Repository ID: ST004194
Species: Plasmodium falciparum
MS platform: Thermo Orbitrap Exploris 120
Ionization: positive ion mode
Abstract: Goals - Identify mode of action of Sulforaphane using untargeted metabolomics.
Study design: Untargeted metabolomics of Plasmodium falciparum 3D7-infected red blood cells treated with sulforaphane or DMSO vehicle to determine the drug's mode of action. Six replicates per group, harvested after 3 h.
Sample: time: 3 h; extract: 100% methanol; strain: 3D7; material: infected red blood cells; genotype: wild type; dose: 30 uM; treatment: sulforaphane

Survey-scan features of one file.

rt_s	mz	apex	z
495	477.175	1.4e6	-
495	372.196	1.2e6	-
495	1034.435	1.1e6	-
495	781.352	9.7e5	2
495	836.353	9.4e5	-
495	939.897	7.0e5	-
495	152.038	6.1e5	-
495	734.277	3.9e5	-
496	846.398	2.2e6	1
496	481.196	1.3e6	-
496	79.590	9.0e5	-
496	79.701	3.9e5	-
497	855.351	1.2e6	-
498	780.850	1.8e6	1
498	477.234	1.4e6	-
498	480.213	1.3e6	-
498	900.900	7.1e5	-
498	466.278	6.8e5	-
498	422.178	6.3e5	-
498	899.900	6.1e5	-
498	221.096	5.3e5	-
498	119.302	3.4e5	-
499	88.076	5.8e5	-
499	81.977	4.6e5	-
499	775.604	4.0e5	-
500	133.105	2.0e6	-
500	855.225	1.3e6	-
500	477.240	1.3e6	-
500	537.166	7.3e5	-
500	131.118	6.0e5	-
500	76.076	5.9e5	-
500	957.400	4.9e5	-
501	1033.103	8.4e5	-
501	477.246	6.9e5	-
502	239.072	1.7e6	-
502	239.130	1.6e6	-
502	239.138	1.5e6	-
503	99.092	4.5e5	-
503	372.205	3.8e5	-
503	124.087	2.6e5	-
504	241.113	1.3e6	-
504	292.133	7.3e5	-
504	285.167	6.0e5	-
504	760.361	5.9e5	-
504	239.021	3.5e5	-
505	760.537	1.1e6	-
505	955.903	9.3e5	-
505	237.090	7.6e5	-
505	716.523	5.0e5	-
505	836.853	5.0e5	-
505	737.342	5.0e5	-
505	964.394	4.5e5	-
505	726.288	4.5e5	-
505	342.054	3.9e5	-
506	625.237	3.2e5	-
506	237.196	2.8e5	-
506	1033.770	1.1e6	-
506	239.164	6.1e5	-
506	243.106	5.8e5	-
506	113.071	3.3e5	-
507	239.123	1.4e6	-
507	186.112	5.3e5	-
507	759.223	4.1e5	-
508	499.244	1.9e6	1
508	248.149	1.4e6	-
508	265.067	1.0e6	-
508	113.107	9.8e5	-
508	102.128	9.3e5	-
508	684.482	8.7e5	-
508	88.076	6.9e5	-
508	753.260	5.8e5	-
508	327.170	4.5e5	-
508	964.894	4.3e5	-
508	199.180	4.3e5	-
508	977.382	4.0e5	-
508	477.254	3.8e5	-
508	229.182	3.7e5	-
508	145.134	3.3e5	-
508	491.300	2.9e5	-
509	975.385	2.0e6	-
509	342.169	1.8e6	-
509	400.175	1.0e6	-
509	684.382	9.2e5	-
509	855.477	7.7e5	-
509	349.767	6.7e5	-
509	356.185	6.1e5	-
509	787.844	4.3e5	2
509	477.161	4.1e5	-
509	739.281	3.7e5	-
509	500.190	3.6e5	-
509	940.398	3.6e5	-
510	760.758	1.0e6	-
510	511.761	8.6e5	2
510	279.621	6.6e5	-
510	906.894	6.0e5	2
510	679.473	6.0e5	-
510	684.281	5.4e5	-
510	747.573	5.3e5	-
510	821.349	4.5e5	-
510	212.088	4.5e5	-
510	340.243	3.9e5	-
510	425.207	3.9e5	-
510	558.235	3.3e5	-
510	698.526	3.1e5	-
510	537.788	2.7e5	3
511	688.293	2.3e6	-
511	515.161	6.3e5	-
512	162.076	1.3e6	-
512	788.544	4.8e5	-
512	129.102	4.1e5	-
512	276.728	3.6e5	-
513	372.197	9.3e5	-
513	760.870	7.3e5	-
513	684.783	5.1e5	-
513	742.538	2.6e5	-
513	187.126	2.5e5	-
514	622.287	1.3e6	1
514	453.364	8.9e5	1
514	277.062	7.6e5	-
514	817.707	6.0e5	-
514	679.548	5.1e5	-
514	463.218	4.7e5	-
514	213.094	4.7e5	-
514	501.115	4.2e5	-
514	235.165	4.1e5	-
514	455.217	4.1e5	-
514	327.206	3.5e5	-
514	791.627	3.5e5	-
514	977.829	3.3e5	-
514	744.590	2.8e5	-
515	137.046	6.4e5	-
515	556.265	5.6e5	-
515	806.569	3.3e5	-
515	269.088	3.2e5	-
515	842.719	2.9e5	-
515	412.797	2.9e5	-
516	212.102	7.5e5	-
516	340.272	4.5e5	-
516	785.653	4.2e5	-
516	622.440	4.0e5	-
516	536.250	3.8e5	-
516	948.374	3.7e5	-
516	227.183	3.3e5	-
516	389.812	2.9e5	-
516	499.135	2.8e5	-
516	584.438	7.1e5	-
516	710.275	6.9e5	-
517	759.573	1.6e6	-
517	782.569	1.3e6	1
517	644.362	1.1e6	1
517	810.602	1.0e6	1
517	84.510	9.5e5	-
517	809.589	4.7e5	-
517	763.601	4.6e5	-
517	595.276	4.5e5	-
517	801.685	4.0e5	-
517	786.165	3.6e5	-
517	756.554	3.5e5	-
517	133.099	2.8e5	-
518	735.573	1.5e6	1
518	760.645	1.3e6	-
518	298.151	1.2e6	1
518	309.130	6.8e5	-
518	472.176	4.1e5	-
518	841.716	3.9e5	-
518	84.622	3.5e5	-
518	786.656	2.6e5	-
518	794.431	2.5e5	-
519	746.570	9.4e5	-
519	212.088	8.4e5	-
519	118.083	8.3e5	-
519	855.852	3.5e5	-
519	87.625	3.4e5	-
519	235.075	3.1e5	-
519	118.091	3.0e5	-
519	557.785	2.8e5	-
519	760.221	2.5e5	-
520	104.071	2.0e6	-
520	318.166	1.1e6	1
520	732.554	8.0e5	1
520	276.101	6.6e5	-
520	514.313	6.4e5	-
520	118.084	5.2e5	-
520	343.190	5.1e5	-
520	393.311	3.3e5	-
520	504.328	3.2e5	-
520	950.821	2.9e5	-
520	585.441	2.5e5	-
520	757.558	2.4e5	-
521	230.248	2.2e6	-
521	762.591	2.2e6	1
521	784.586	1.4e6	1
521	790.623	1.3e6	-
521	413.289	9.5e5	-
521	788.671	9.0e5	-
521	684.482	7.8e5	-
521	775.605	5.6e5	-
521	372.249	5.2e5	-
521	340.273	4.9e5	-
521	731.606	4.8e5	-
521	748.274	4.0e5	-
521	161.092	4.0e5	-
521	780.554	3.6e5	-
521	358.270	3.3e5	-
521	260.124	3.0e5	-
521	706.539	2.7e5	-
521	752.559	2.5e5	-
521	213.178	2.5e5	-
522	812.544	4.9e5	1
522	412.183	3.5e5	-
522	766.538	3.1e5	-
522	745.558	2.7e5	-
523	212.103	5.0e5	-
523	836.616	4.4e5	1
523	398.204	2.9e5	-
524	747.271	7.3e5	-
524	355.172	7.0e5	-
524	213.095	5.9e5	-
524	679.550	5.0e5	-
524	679.463	2.7e5	-
524	526.874	2.6e5	-
524	759.638	2.4e5	-
525	227.114	1.8e6	1
525	75.613	1.4e6	-
525	166.089	1.3e6	-
525	245.186	8.4e5	-
525	811.669	8.2e5	-
525	194.085	7.8e5	-
525	247.129	4.3e5	-
525	139.050	4.2e5	-
525	977.544	3.5e5	-
525	370.110	2.6e5	-
525	453.377	2.5e5	-
526	439.183	4.4e5	-
526	212.104	4.1e5	-
526	566.428	2.6e5	-
527	423.183	1.5e6	1
527	684.683	8.5e5	-
527	222.112	6.4e5	-
527	327.166	4.8e5	-
527	375.239	4.0e5	-
527	115.040	2.6e5	-
527	418.291	6.0e5	-
527	445.165	3.9e5	-
527	638.572	2.7e5	-
528	104.071	2.6e6	-
528	212.089	8.2e5	-
528	340.246	6.0e5	2
528	227.168	3.9e5	-
528	428.276	3.0e5	-
528	315.159	2.8e5	-
529	234.077	1.7e6	-
529	227.677	1.1e6	-
529	250.051	8.0e5	-
529	214.099	7.5e5	-
529	340.272	4.8e5	-
529	388.157	4.4e5	-
529	190.107	3.3e5	-
529	191.103	2.7e5	-
529	235.092	2.4e5	-
530	174.112	1.9e6	1
530	180.031	1.8e6	-
530	112.087	1.0e6	-
530	684.582	9.5e5	-
530	212.090	7.1e5	-
530	340.249	4.6e5	2
530	227.170	3.1e5	-
530	223.093	3.0e5	-
530	229.182	2.9e5	-
531	227.183	3.8e5	-
531	179.035	3.5e5	-
532	95.060	1.0e6	-
532	855.225	6.6e5	-
532	340.273	4.7e5	-
532	235.689	3.9e5	-
532	622.439	3.7e5	-
532	453.317	3.4e5	-
532	684.882	3.4e5	-
532	307.212	3.2e5	-
532	361.146	3.2e5	-
532	300.278	2.8e5	-
532	484.386	2.6e5	-
533	341.764	1.1e6	-
533	398.196	1.0e6	1
533	894.420	8.8e5	1
533	212.100	4.5e5	-
533	102.055	3.5e5	-
533	538.163	3.4e5	-
534	162.112	2.5e6	1
534	70.065	5.2e5	-
534	515.225	3.8e5	-
534	274.158	3.5e5	-
534	723.218	3.3e5	-
534	447.714	3.0e5	-
534	398.325	2.7e5	-
535	855.601	5.2e5	-
535	234.097	3.8e5	-
535	718.190	3.4e5	-
535	857.379	2.8e5	-
536	138.055	2.6e6	-
536	133.032	2.3e6	-
536	104.053	1.0e6	-
536	428.206	8.9e5	1
536	950.598	4.2e5	3
537	206.102	5.1e5	-
537	187.113	3.2e5	-
537	229.182	3.0e5	-
538	684.282	5.3e5	-
538	189.112	3.4e5	-
538	812.672	3.7e5	-
538	187.103	3.0e5	-
539	471.374	1.7e6	1
539	697.211	1.1e6	-
539	428.098	8.4e5	-
539	763.602	3.2e5	-
539	186.112	3.1e5	-
539	365.207	2.7e5	-
540	413.276	4.9e5	-
540	760.089	3.8e5	-
540	507.089	3.2e5	-
541	334.161	1.1e6	-
541	523.076	6.0e5	-
541	491.300	3.6e5	-
541	680.013	2.9e5	-
542	905.680	3.0e5	1
542	121.280	2.6e5	-
543	485.149	1.4e6	-
543	698.202	6.6e5	-
543	86.060	3.8e5	-
544	205.118	9.2e5	-
544	485.155	5.6e5	-
544	485.162	5.6e5	-
544	950.712	4.4e5	-
544	679.481	3.6e5	-
544	973.227	3.1e5	-
544	429.101	2.4e5	-
545	855.726	3.7e5	-
545	720.320	3.1e5	-
545	285.743	2.9e5	-
546	421.121	6.0e5	-
546	977.400	3.3e5	-
546	136.079	3.2e5	-
547	489.111	2.2e6	1
547	245.059	4.9e5	-
547	470.096	4.1e5	-
547	613.182	3.3e5	-
547	416.185	2.9e5	-
547	969.732	2.7e5	-
547	288.203	2.6e5	-
548	356.077	2.0e6	1
548	410.087	8.2e5	-
548	486.103	7.0e5	-
548	951.046	6.2e5	-
548	119.052	4.5e5	-
548	977.686	2.9e5	-
548	80.037	2.6e5	-
548	509.097	4.5e5	-
548	179.035	3.5e5	-
548	274.103	3.3e5	-
548	127.073	2.6e5	-
548	211.064	2.6e5	-
549	243.063	1.1e6	-
549	699.206	2.6e5	-
550	340.273	3.1e5	-
550	98.060	2.6e5	-
550	409.231	2.5e5	-
551	991.214	5.0e5	-
551	810.133	3.7e5	-
552	206.103	1.0e6	-
552	260.197	5.1e5	-
552	453.316	2.9e5	-
552	628.437	2.5e5	-
553	542.428	3.8e5	-
553	618.184	3.5e5	-
553	589.167	3.3e5	-
553	977.543	3.0e5	-
553	310.176	2.7e5	-
554	270.145	4.5e5	-
554	950.710	4.1e5	-
554	380.149	4.0e5	-
554	340.244	3.7e5	-
555	760.758	5.9e5	-
555	400.244	5.3e5	-
555	951.045	3.5e5	-
556	617.180	1.3e6	-
556	684.582	8.3e5	-
556	212.088	5.0e5	-
556	383.218	4.7e5	-
556	366.133	4.3e5	-
556	340.273	4.1e5	2
556	227.168	3.0e5	-
557	348.773	8.0e5	2
557	213.178	3.6e5	-
557	276.728	3.5e5	-
557	191.103	3.5e5	-
558	160.097	1.2e6	-
558	177.087	4.3e5	-
558	679.550	4.2e5	-
558	718.190	4.1e5	-
558	227.183	3.6e5	-
